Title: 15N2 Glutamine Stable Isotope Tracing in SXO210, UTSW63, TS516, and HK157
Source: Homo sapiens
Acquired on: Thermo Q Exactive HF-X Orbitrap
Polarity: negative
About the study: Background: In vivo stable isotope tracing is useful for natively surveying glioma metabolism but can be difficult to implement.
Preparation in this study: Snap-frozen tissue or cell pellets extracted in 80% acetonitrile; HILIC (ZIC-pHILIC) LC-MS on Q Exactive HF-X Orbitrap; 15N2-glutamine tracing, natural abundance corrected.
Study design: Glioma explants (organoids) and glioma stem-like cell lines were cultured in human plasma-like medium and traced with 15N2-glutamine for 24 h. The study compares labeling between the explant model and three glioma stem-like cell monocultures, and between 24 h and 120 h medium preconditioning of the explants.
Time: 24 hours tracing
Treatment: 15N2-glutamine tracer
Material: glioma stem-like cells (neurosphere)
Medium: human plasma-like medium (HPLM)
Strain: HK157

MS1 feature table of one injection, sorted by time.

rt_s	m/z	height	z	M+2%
617	344.958	1.0e5	-	-
617	318.921	7.3e4	-	-
617	286.973	7.3e4	-	-
617	288.909	6.7e4	-	-
617	146.987	4.1e4	-	-
617	174.962	3.7e4	-	-
618	292.891	1.0e5	-	-
618	384.987	5.3e4	-	-
619	124.007	6.2e4	-	-
619	143.991	3.7e4	-	-
620	370.881	7.6e4	-	-
620	174.041	7.1e4	-	-
620	203.056	6.9e4	-	-
620	242.052	5.2e4	-	-
620	263.012	4.7e4	-	-
620	157.062	4.0e4	-	-
620	232.937	3.7e4	-	-
621	185.010	7.5e5	-	-
623	325.065	3.7e5	1	-
623	341.039	1.6e5	-	-
623	347.047	1.4e5	-	-
623	363.021	1.2e5	-	-
623	149.009	9.9e4	-	-
623	204.989	9.7e4	-	-
623	326.062	8.1e4	-	-
623	445.024	6.1e4	-	-
623	168.993	5.8e4	-	-
623	158.009	5.7e4	-	-
623	86.025	4.6e4	-	-
623	429.050	4.3e4	-	-
623	203.067	3.9e4	-	-
624	146.046	1.5e5	-	-
624	290.946	5.4e4	-	-
624	209.976	5.1e4	-	-
624	102.056	3.7e4	-	-
624	113.035	3.6e4	-	-
625	286.070	5.6e5	-	-
625	261.073	3.8e5	-	-
625	287.953	2.5e5	-	-
625	210.972	2.3e5	-	-
625	96.009	1.9e5	-	-
625	366.927	1.6e5	-	-
625	423.033	1.3e5	-	-
625	247.057	1.3e5	-	-
625	289.949	9.4e4	-	-
625	403.008	7.2e4	-	-
625	445.014	6.4e4	-	-
625	226.035	6.2e4	-	-
625	460.989	5.7e4	-	-
625	482.971	5.7e4	-	-
625	342.036	4.4e4	-	-
626	270.939	1.1e5	-	-
626	385.114	7.1e4	-	-
626	132.995	5.9e4	-	-
626	338.914	4.1e4	-	-
627	134.916	2.9e5	-	-
627	336.859	2.5e5	-	-
627	175.937	2.0e5	-	-
627	359.040	1.7e5	-	-
627	354.061	1.7e5	-	-
627	384.830	7.2e4	-	-
627	430.863	7.0e4	-	-
627	176.994	6.5e4	-	-
627	380.822	6.5e4	-	-
627	278.911	6.4e4	-	-
627	208.937	6.2e4	-	-
627	342.876	6.1e4	-	-
627	210.008	5.7e4	-	-
627	120.938	5.0e4	-	-
627	95.025	4.3e4	-	-
628	196.923	7.4e5	-	-
628	200.945	4.3e5	-	-
628	276.847	4.0e5	-	-
628	218.944	3.5e5	-	-
628	238.891	3.4e5	-	-
628	97.959	2.8e5	-	-
628	254.865	2.5e5	-	-
628	260.873	2.4e5	-	-
628	196.885	2.2e5	-	-
628	79.957	2.1e5	-	-
628	218.905	1.8e5	-	-
628	312.894	1.6e5	-	-
628	374.814	1.6e5	-	-
628	352.833	1.6e5	-	-
628	472.782	1.5e5	-	-
628	456.808	1.4e5	-	-
628	176.917	1.3e5	-	-
628	358.840	1.3e5	-	-
628	224.857	1.0e5	-	-
628	494.763	9.2e4	-	-
628	488.756	8.8e4	-	-
628	390.788	8.7e4	-	-
628	356.888	7.9e4	-	-
628	217.948	6.7e4	-	-
628	234.879	5.7e4	-	-
628	374.899	5.5e4	-	-
628	510.737	4.7e4	-	-
628	300.892	4.0e4	-	-
628	263.475	3.6e4	-	-
630	270.925	4.1e5	-	-
630	389.051	3.3e5	-	-
630	254.911	2.1e5	-	-
630	292.821	2.0e5	-	-
630	253.914	1.9e5	-	-
630	178.963	1.9e5	-	-
630	330.892	1.7e5	-	-
630	348.902	1.3e5	-	-
630	396.796	1.2e5	-	-
630	169.029	9.9e4	-	-
630	224.855	9.5e4	-	-
630	418.778	8.6e4	-	-
630	296.921	7.4e4	-	-
630	434.752	7.0e4	-	-
630	374.824	6.5e4	-	-
630	176.933	6.5e4	-	-
630	470.799	5.5e4	-	-
630	154.918	5.3e4	-	-
630	384.985	5.0e4	-	-
630	294.993	4.7e4	-	-
630	308.048	4.3e4	-	-
630	213.989	4.2e4	-	-
630	271.925	3.9e4	-	-
630	454.825	3.9e4	-	-
630	355.058	3.6e4	-	-
631	315.041	5.9e5	1	-
631	200.986	2.0e5	-	-
631	298.922	1.4e5	-	-
631	282.948	1.2e5	-	-
631	358.850	1.1e5	-	-
631	314.896	7.6e4	-	-
631	256.911	6.1e4	-	-
631	254.991	5.3e4	-	-
631	240.937	5.3e4	-	-
631	446.837	4.8e4	-	-
632	138.970	5.8e5	-	-
632	343.995	5.3e5	1	-
632	191.019	3.5e5	-	-
632	289.067	1.3e5	-	-
632	187.026	1.0e5	-	-
632	271.057	9.5e4	-	-
632	330.863	6.1e4	-	-
632	203.067	5.6e4	-	-
632	367.105	5.1e4	-	-
632	282.033	3.9e4	-	-
632	333.971	3.6e4	-	-
633	115.999	2.7e5	-	-
633	160.015	1.1e5	-	-
633	384.957	4.3e4	-	-
634	237.091	3.8e4	-	-
635	168.985	7.2e4	-	-
635	180.952	5.3e4	-	-
635	384.985	5.0e4	-	-
637	166.054	2.5e5	-	-
637	246.981	1.9e5	-	-
637	174.954	1.5e5	-	-
637	114.980	8.9e4	-	-
637	168.994	6.5e4	-	-
638	181.009	2.7e5	-	-
638	344.958	1.1e5	-	-
638	302.947	1.1e5	-	-
638	155.947	6.2e4	-	-
638	118.969	6.1e4	-	-
638	400.924	5.2e4	-	-
638	241.217	3.9e4	-	-
638	153.981	3.6e4	-	-
639	340.924	1.2e5	1	-
639	257.925	7.3e4	-	-
639	234.921	4.3e4	-	-
640	116.972	1.7e5	-	-
640	204.913	8.3e4	-	-
640	302.890	8.1e4	-	-
640	313.931	6.6e4	-	-
641	232.979	2.5e5	-	-
641	173.957	2.5e5	1	-
641	230.051	1.8e5	-	-
641	233.924	6.6e4	-	-
641	230.045	4.5e4	-	-
641	172.915	3.7e4	-	-
641	368.976	3.6e4	-	-
641	141.020	3.5e4	-	-
642	156.991	7.1e5	-	-
642	232.924	4.6e5	-	-
642	235.953	1.2e5	-	-
642	225.005	1.1e5	-	-
642	368.919	5.6e4	-	-
644	154.947	6.9e5	-	-
644	185.010	6.8e5	-	-
644	220.944	2.2e5	-	-
645	116.928	6.7e5	-	-
645	110.036	9.6e4	-	-
645	362.906	5.0e4	-	-
645	538.860	3.9e4	-	-
647	286.912	1.2e5	-	-
647	310.902	5.2e4	-	-
647	292.946	4.8e4	-	-
648	96.969	4.2e5	-	-
648	217.030	2.4e5	-	-
648	204.970	1.3e5	-	-
648	168.985	9.2e4	-	-
648	209.934	6.7e4	-	-
